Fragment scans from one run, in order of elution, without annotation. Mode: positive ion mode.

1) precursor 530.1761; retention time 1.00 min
strong (>30%): 188.0720
medium (5-30%): 146.0620 189.0752 205.0989

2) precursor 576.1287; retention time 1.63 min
strong (>30%): 174.0243 192.0347 218.0138 236.0247 254.0349 327.1031 397.0714 415.0824
medium (5-30%): 105.0341 210.0456 228.0568 272.0448 309.0929 345.1139 353.0833 371.0957 398.0749 416.0846

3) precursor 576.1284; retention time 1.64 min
strong (>30%): 174.0240 192.0343 210.0453 218.0139 236.0246 254.0355 327.1033 397.0719 415.0811
medium (5-30%): 105.0343 219.0168 228.0553 237.0280 309.0924 345.1140 353.0821 398.0728 416.0841

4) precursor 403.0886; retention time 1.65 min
strong (>30%): 224.0308
medium (5-30%): 105.0338 225.0359 295.1030 339.0918 383.0803

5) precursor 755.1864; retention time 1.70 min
strong (>30%): 397.0719 415.0819
medium (5-30%): 218.0144 236.0249 254.0352 327.1030 353.0827 371.0935 398.0748 416.0847
weak (<5%): 345.1134

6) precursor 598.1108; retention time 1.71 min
strong (>30%): 240.0018 258.0075 419.0534
medium (5-30%): 105.0345 202.0508 224.0279 237.0010 272.0364 276.0160 364.0299 373.0510 393.0689 416.0459 420.0526 421.0674 425.0541 437.0657 438.0684

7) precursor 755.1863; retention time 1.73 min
strong (>30%): 397.0724 415.0828
medium (5-30%): 218.0147 236.0255 254.0363 327.1046 345.1145 353.0829 398.0756 416.0861
weak (<5%): 309.0926 371.0925

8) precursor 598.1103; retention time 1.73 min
strong (>30%): 240.0019 258.0065 276.0177 419.0536
medium (5-30%): 162.0564 202.0510 224.0307 236.0226 236.9988 241.0052 260.0018 272.0399 375.0671 393.0727 416.0482 420.0503 421.0612 437.0644

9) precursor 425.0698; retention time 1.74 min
strong (>30%): 105.0345 224.0315
medium (5-30%): 106.0375 180.0658 225.0376 264.0233 265.0318

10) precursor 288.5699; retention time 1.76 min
strong (>30%): 105.0344 174.0239 192.0355 210.0461
medium (5-30%): 77.0398 106.0394 130.0520 163.0097 165.0247 193.0385 211.0480 218.0120 228.0548 236.0269 254.0349
weak (<5%): 175.0273 196.0322

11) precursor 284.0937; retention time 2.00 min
strong (>30%): 91.0548 124.0076 142.0184 151.0493 185.0257 259.0775 277.0878
medium (5-30%): 92.0589 97.9917 123.0545 130.0512 152.0326 169.0604 188.0416 203.0366 218.0488 221.0454 270.0750

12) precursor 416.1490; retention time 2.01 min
strong (>30%): 130.0511 259.0769 277.0867
medium (5-30%): 84.0446 91.0551 124.0075 129.0667 136.0794 142.0195 147.0772 185.0251 188.0399 192.0352 218.0502 242.0487 260.0742 278.0871 321.0742

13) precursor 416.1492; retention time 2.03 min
strong (>30%): 130.0507 259.0765 277.0868
medium (5-30%): 84.0444 91.0552 97.9923 124.0084 129.0659 136.0770 142.0190 147.0778 160.0295 188.0393 260.0802 278.0901
weak (<5%): 174.0229 192.0347 203.0370

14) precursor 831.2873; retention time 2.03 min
strong (>30%): 259.0782 567.1761
medium (5-30%): 260.0804 277.0876 303.0674 309.0833 344.1298 435.1204 479.1985 480.2043 523.1868 568.1788 569.1805
weak (<5%): 312.0725 345.1302

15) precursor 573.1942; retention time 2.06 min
strong (>30%): 309.0840
medium (5-30%): 265.0951 310.0876

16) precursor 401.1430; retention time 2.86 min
strong (>30%): 225.1108
medium (5-30%): 95.0855 105.0723 123.0815 124.0836 133.1042 135.1172 137.0957 149.0963 159.1167 161.1347 165.1304 189.1303 207.0606 207.1389 226.1135 227.1272 401.1441

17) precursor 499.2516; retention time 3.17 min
strong (>30%): 323.2204
medium (5-30%): 203.0707 324.2252 499.2499

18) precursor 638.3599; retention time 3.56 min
strong (>30%): 293.1494
medium (5-30%): 145.0610 193.1217 214.0833 232.0941 294.1516 369.1532
weak (<5%): 159.1144 175.1214 370.1575

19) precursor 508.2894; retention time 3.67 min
strong (>30%): 332.2603 333.1334 508.2914
medium (5-30%): 329.1035 330.1099 333.2607 334.1334 427.0960
weak (<5%): 334.2611 391.1400

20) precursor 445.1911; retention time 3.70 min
strong (>30%): 151.0770 253.2004
medium (5-30%): 85.0285 145.1002 147.1181 152.0816 157.1010 185.1317 247.1383 249.1134 254.1982 268.1798 269.1084 269.1991 271.2132 286.1146 287.1169

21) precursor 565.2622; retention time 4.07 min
strong (>30%): 389.2314 565.2593
medium (5-30%): 199.0242 217.0437 371.2182 387.2118 389.1254 390.2365 407.2458 529.2342
weak (<5%): 391.2473

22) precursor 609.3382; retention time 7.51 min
strong (>30%): 607.3239 609.3392

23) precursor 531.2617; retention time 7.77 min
strong (>30%): 531.2614
medium (5-30%): 319.1095 375.1727
weak (<5%): 263.0474 320.1140 376.1760 431.2343

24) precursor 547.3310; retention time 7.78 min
strong (>30%): 375.1744 431.2358 509.2798
medium (5-30%): 263.0456 319.1110 376.1752 432.2371 453.2141 487.2951 510.2822
weak (<5%): 377.1808

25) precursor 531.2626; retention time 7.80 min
strong (>30%): 531.2617
medium (5-30%): 319.1087 375.1765
weak (<5%): 263.0485 376.1741 431.2361 529.3815

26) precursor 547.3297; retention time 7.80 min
strong (>30%): 375.1743 509.2790
medium (5-30%): 263.0459 319.1124 320.1173 376.1774 431.2340 432.2399 453.2190 487.3000 488.3001 510.2853
weak (<5%): 375.1163 433.2385

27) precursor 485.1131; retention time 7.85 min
strong (>30%): 263.0485 319.1100 375.1732
medium (5-30%): 320.1149 376.1777 431.2352 485.1127
weak (<5%): 432.2364

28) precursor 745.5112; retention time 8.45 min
strong (>30%): 745.5068
weak (<5%): 301.2255

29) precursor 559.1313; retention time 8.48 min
strong (>30%): 559.1312
weak (<5%): 357.0662

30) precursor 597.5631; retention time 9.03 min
strong (>30%): 597.5618
medium (5-30%): 99.0628 117.0734 345.2878 579.5579 580.5562
weak (<5%): 113.0804 131.0887 595.3410

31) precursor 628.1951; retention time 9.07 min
strong (>30%): 223.0646 355.0707 356.0699
medium (5-30%): 73.0477 224.0666 225.0435 267.0014 281.0507 285.0105 297.0862 299.0633 300.0634 341.0155 357.0705 359.0315 371.1036 372.1086 429.0868

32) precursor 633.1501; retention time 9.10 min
strong (>30%): 633.1501
medium (5-30%): 225.0593 356.0718
weak (<5%): 73.0478 184.8889 223.0670 355.0758

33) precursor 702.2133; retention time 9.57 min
strong (>30%): 223.0656 299.0638 355.0712 356.0731 359.0295 371.1012
medium (5-30%): 149.0455 225.0456 267.0003 281.0533 285.0109 297.0851 341.0191 357.0689 360.0316 372.1018 429.0883 445.1212

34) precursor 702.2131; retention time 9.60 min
strong (>30%): 285.0121 299.0620 355.0692 359.0302
medium (5-30%): 73.0474 223.0640 267.0017 281.0515 282.0549 300.0619 341.0201 343.0212 356.0719 357.0698 360.0295 361.0294 371.1036 429.0874

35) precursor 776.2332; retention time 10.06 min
strong (>30%): 299.0640 355.0713 356.0721 359.0297 371.1023
medium (5-30%): 223.0655 267.0028 281.0534 285.0130 297.0828 300.0643 341.0196 357.0676 360.0305 372.1020 429.0923 430.0871 445.1216

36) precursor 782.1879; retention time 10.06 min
strong (>30%): 782.1874
medium (5-30%): 355.0717 356.0739 357.0696
weak (<5%): 223.0623 225.0600 299.0713 301.0719 343.0135 358.0695 359.0300 359.0708 361.0229 371.1000 372.0999 373.0965 431.0928 432.0841

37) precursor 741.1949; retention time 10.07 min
strong (>30%): 147.0663 149.0452 221.0866 281.0521 299.0631 341.0190 359.0284 415.0389
medium (5-30%): 167.0574 225.0444 239.0965 282.0555 300.0644 326.9639 342.0210 355.0695 360.0297 429.0865

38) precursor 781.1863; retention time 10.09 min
strong (>30%): 781.1842
medium (5-30%): 223.0633 268.0022 281.0543 283.0453 285.0108 297.0814 299.0639 355.0685 356.0739 357.0692 358.0659 359.0653 360.0356 371.1082 417.0396 447.1190
weak (<5%): 269.0022

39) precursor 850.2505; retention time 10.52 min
strong (>30%): 355.0711 356.0715 371.1025
medium (5-30%): 223.0649 267.0009 281.0531 285.0111 297.0840 299.0645 341.0193 357.0707 359.0302 360.0306 372.1053 373.0996 429.0898 430.0913 445.1206

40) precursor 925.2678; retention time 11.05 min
strong (>30%): 355.0715 356.0726 371.1026 429.0905
medium (5-30%): 223.0662 281.0540 285.0110 297.0837 299.0636 341.0220 357.0692 359.0302 360.0316 372.1028 373.0993 430.0894 431.0880 445.1226

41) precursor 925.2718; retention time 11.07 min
strong (>30%): 355.0717 371.1038
medium (5-30%): 223.0667 281.0534 285.0106 297.0823 299.0636 341.0191 356.0727 357.0694 359.0323 360.0341 372.1039 373.1023 429.0905 430.0899 431.0866 445.1213

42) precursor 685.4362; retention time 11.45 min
strong (>30%): 685.4355
weak (<5%): 685.2634 685.3204

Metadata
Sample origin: Homo sapiens
Instrument: maXis
Treatment: after probiotic supplement
Method: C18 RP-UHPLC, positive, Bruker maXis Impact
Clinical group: pregnant
Material: urine
Dataset: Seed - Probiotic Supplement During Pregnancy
